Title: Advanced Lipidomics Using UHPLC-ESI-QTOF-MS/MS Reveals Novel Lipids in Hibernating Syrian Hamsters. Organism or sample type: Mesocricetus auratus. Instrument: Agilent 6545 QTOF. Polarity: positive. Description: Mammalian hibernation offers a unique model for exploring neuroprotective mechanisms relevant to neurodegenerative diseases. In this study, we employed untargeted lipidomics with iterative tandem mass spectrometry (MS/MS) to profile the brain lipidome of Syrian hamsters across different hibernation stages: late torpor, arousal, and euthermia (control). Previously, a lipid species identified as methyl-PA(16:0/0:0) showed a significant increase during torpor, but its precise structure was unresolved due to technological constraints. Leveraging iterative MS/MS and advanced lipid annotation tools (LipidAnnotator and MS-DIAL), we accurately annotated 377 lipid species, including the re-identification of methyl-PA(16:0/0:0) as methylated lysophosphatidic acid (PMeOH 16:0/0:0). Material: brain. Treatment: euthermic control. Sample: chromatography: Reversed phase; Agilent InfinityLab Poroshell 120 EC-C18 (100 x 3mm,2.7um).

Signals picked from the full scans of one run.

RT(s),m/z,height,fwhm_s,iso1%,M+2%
112,441.333,1.2e3,12,-,-
113,186.912,2.3e3,82,-,-
113,682.356,1.7e3,8,38,-
113,507.379,1.2e3,5,-,-
113,394.296,1.1e3,6,-,-
113,413.337,8.1e2,11,-,-
113,471.358,8.0e2,5,-,-
113,280.263,7.8e2,9,-,-
114,652.418,7.2e3,5,37,-
114,477.355,6.0e3,5,31,-
114,624.385,2.0e3,6,31,-
114,298.274,1.7e3,7,-,-
114,452.349,1.7e3,6,-,-
114,400.343,1.6e3,10,-,-
114,178.123,1.6e3,132,-,-
114,786.441,1.3e3,7,59,-
114,441.284,1.3e3,5,-,-
114,700.367,9.6e2,10,43,-
114,668.376,9.3e2,9,-,-
114,706.428,8.9e2,7,-,-
115,364.251,3.0e3,4,-,-
115,384.296,1.3e3,129,-,-
115,772.425,1.0e3,7,69,-
115,443.347,8.6e2,8,-,-
115,148.060,8.2e2,11,-,-
116,503.383,1.8e3,4,-,-
116,472.344,1.1e3,5,-,-
116,650.367,8.2e2,9,-,-
116,258.279,8.1e2,4,-,-
116,383.290,7.8e2,24,-,-
117,622.371,4.4e3,6,39,-
117,367.269,8.7e2,138,-,-
117,722.387,8.0e2,10,-,-
118,576.290,2.0e3,5,-,-
118,386.326,9.4e2,4,-,-
119,344.280,1.8e3,5,-,-
119,650.402,1.3e3,7,-,-
119,469.383,8.1e2,7,-,-
119,268.915,8.0e2,68,-,-
120,636.387,7.2e3,6,40,-
120,390.321,2.4e3,5,-,-
120,442.339,2.4e3,93,-,-
120,373.295,2.0e3,4,29,-
120,415.352,9.2e2,8,-,-
121,128.107,6.4e3,385,14,-
121,341.263,2.8e3,80,-,-
121,357.300,1.2e3,4,-,-
122,452.276,3.0e3,6,-,-
122,548.274,2.6e3,5,-,-
122,570.256,8.0e2,4,-,-
123,662.402,1.1e3,6,-,-
123,445.318,8.9e2,8,-,-
123,812.456,8.6e2,10,-,-
123,503.372,8.1e2,5,-,-
123,546.400,7.6e2,7,-,-
124,415.320,2.3e3,6,37,-
124,498.282,1.4e3,5,-,-
124,517.399,1.3e3,6,-,-
124,397.308,1.0e3,4,-,-
125,715.367,3.7e3,5,34,-
125,455.337,2.6e3,5,31,-
125,737.348,2.0e3,5,36,-
125,590.322,1.7e3,4,-,-
125,412.353,1.5e3,6,-,-
125,674.400,1.2e3,5,-,-
125,626.392,1.1e3,4,-,-
125,710.470,9.2e2,5,-,-
125,759.329,8.1e2,4,-,-
126,524.276,4.0e3,4,32,-
126,580.325,3.7e3,5,29,-
126,760.584,2.3e3,5,51,-
126,390.267,2.0e3,7,-,-
126,543.343,1.6e3,6,-,-
126,546.257,1.4e3,3,-,-
126,473.324,1.2e3,4,-,-
126,363.275,8.5e2,5,-,-
126,469.391,8.3e2,21,-,-
126,361.274,7.9e2,6,-,-
127,594.340,3.7e3,6,32,-
127,157.108,2.9e3,5,-,-
127,155.974,1.4e3,6,-,-
127,157.975,1.4e3,5,-,-
127,421.330,9.6e2,4,-,-
127,141.113,9.5e2,10,-,-
127,616.322,7.7e2,10,-,-
127,354.300,7.6e2,13,-,-
128,429.285,4.0e3,6,28,-
128,375.275,3.8e3,5,28,-
128,596.354,1.5e3,8,-,-
128,332.964,1.5e3,4,-,-
128,678.433,8.9e2,13,52,-
129,531.415,3.7e3,5,39,-
129,566.321,2.9e3,5,-,-
129,441.336,1.3e3,5,-,-
129,370.296,7.8e2,4,-,-
130,548.274,7.3e3,4,35,-
130,570.256,2.6e3,5,33,-
130,482.324,1.9e3,6,-,-
130,602.392,1.8e3,5,-,-
131,449.324,4.4e3,5,29,-
131,391.270,3.0e3,6,43,-
131,648.312,2.4e3,7,30,-
131,400.352,1.7e3,5,-,-
131,640.345,9.0e2,6,-,-
132,537.366,1.8e3,5,-,-
132,688.416,1.5e3,6,49,-
132,339.289,1.4e3,9,-,-
132,670.294,1.3e3,6,-,-
132,724.486,1.2e3,5,-,-
132,457.363,9.5e2,15,-,-
133,680.448,3.9e3,5,-,-
133,580.371,1.4e3,4,-,-
133,522.320,8.6e2,4,-,-
134,524.296,7.3e3,6,28,-
134,284.331,4.2e3,10,24,-
134,538.314,3.8e3,5,32,-
134,500.379,1.8e3,227,-,-
134,455.347,8.5e2,20,-,-
134,272.258,7.7e2,29,-,-
134,568.260,7.7e2,6,-,-
135,546.262,2.5e3,3,-,-
135,552.330,1.8e3,5,-,-
135,525.279,1.8e3,4,-,-
135,385.305,1.5e3,20,-,-
136,652.381,2.2e3,6,33,-
136,574.313,1.1e3,5,-,-
136,489.368,1.0e3,7,-,-
136,654.397,9.1e2,6,-,-
136,802.400,8.8e2,8,-,-
137,666.397,2.9e3,4,39,-
137,458.383,9.4e2,9,-,-
137,704.413,9.2e2,9,-,-
137,503.382,8.6e2,16,-,-
138,317.248,5.5e3,4,-,-
138,580.361,3.3e3,6,-,-
138,478.293,2.0e3,5,31,-
138,389.291,1.5e3,7,-,-
138,718.429,1.2e3,15,46,-
139,401.291,5.3e3,7,28,-
139,332.326,2.1e3,6,-,-
139,447.344,1.7e3,7,40,-
139,496.421,1.7e3,89,45,-
139,668.377,1.5e3,8,31,-
139,352.297,1.4e3,6,-,-
139,493.293,1.1e3,6,-,-
139,610.336,7.9e2,7,-,-
140,455.299,4.4e3,7,35,-
140,333.243,2.1e3,6,27,-
140,414.321,1.8e3,6,-,-
140,519.414,1.5e3,5,-,-
140,443.347,1.2e3,78,-,-
140,423.273,1.1e3,9,-,-
140,471.273,1.0e3,7,-,-
140,540.330,9.4e2,4,-,-
140,662.366,8.6e2,6,-,-
140,475.282,8.4e2,4,-,-
140,301.217,8.0e2,6,-,-
141,415.321,5.6e3,6,30,-
141,680.449,5.4e3,6,33,-
141,391.296,1.8e3,4,-,-
141,508.339,1.6e3,5,-,-
141,374.327,1.4e3,12,29,-
141,692.448,1.0e3,15,-,-
142,692.413,2.3e3,7,34,-
142,437.303,2.2e3,5,-,-
142,624.386,2.0e3,6,35,-
142,678.398,2.0e3,6,33,-
142,736.437,8.8e2,13,58,-
142,344.313,8.4e2,4,-,-
143,475.339,7.1e3,7,32,-
143,417.287,4.9e3,6,27,-
143,564.331,2.8e3,5,32,-
143,435.289,2.0e3,4,-,-
143,483.320,1.8e3,4,-,-
143,407.256,1.6e3,5,-,-
143,634.371,1.2e3,7,-,-
143,377.235,1.0e3,4,-,-
143,309.227,9.2e2,120,-,-
144,554.393,4.8e3,5,32,-
144,578.345,3.2e3,6,31,-
144,506.402,2.6e3,4,-,-
144,426.369,2.6e3,7,-,-
144,439.267,1.8e3,6,29,-
144,600.326,1.8e3,5,-,-
144,459.378,1.4e3,4,-,-
144,346.273,1.3e3,5,-,-
144,676.382,1.0e3,20,-,-
145,698.423,1.6e3,5,33,-
145,373.212,1.0e3,5,-,-
146,357.241,2.5e3,5,29,-
146,636.351,2.4e3,6,28,-
146,732.444,2.1e3,6,49,-
146,712.438,2.1e3,6,43,-
146,411.321,1.8e3,21,39,-
146,636.388,1.7e3,10,37,-
146,622.373,1.2e3,8,45,-
146,568.326,8.2e2,6,-,-
147,710.423,1.0e3,9,-,-
147,373.234,9.8e2,4,-,-
147,452.277,9.1e2,4,-,-
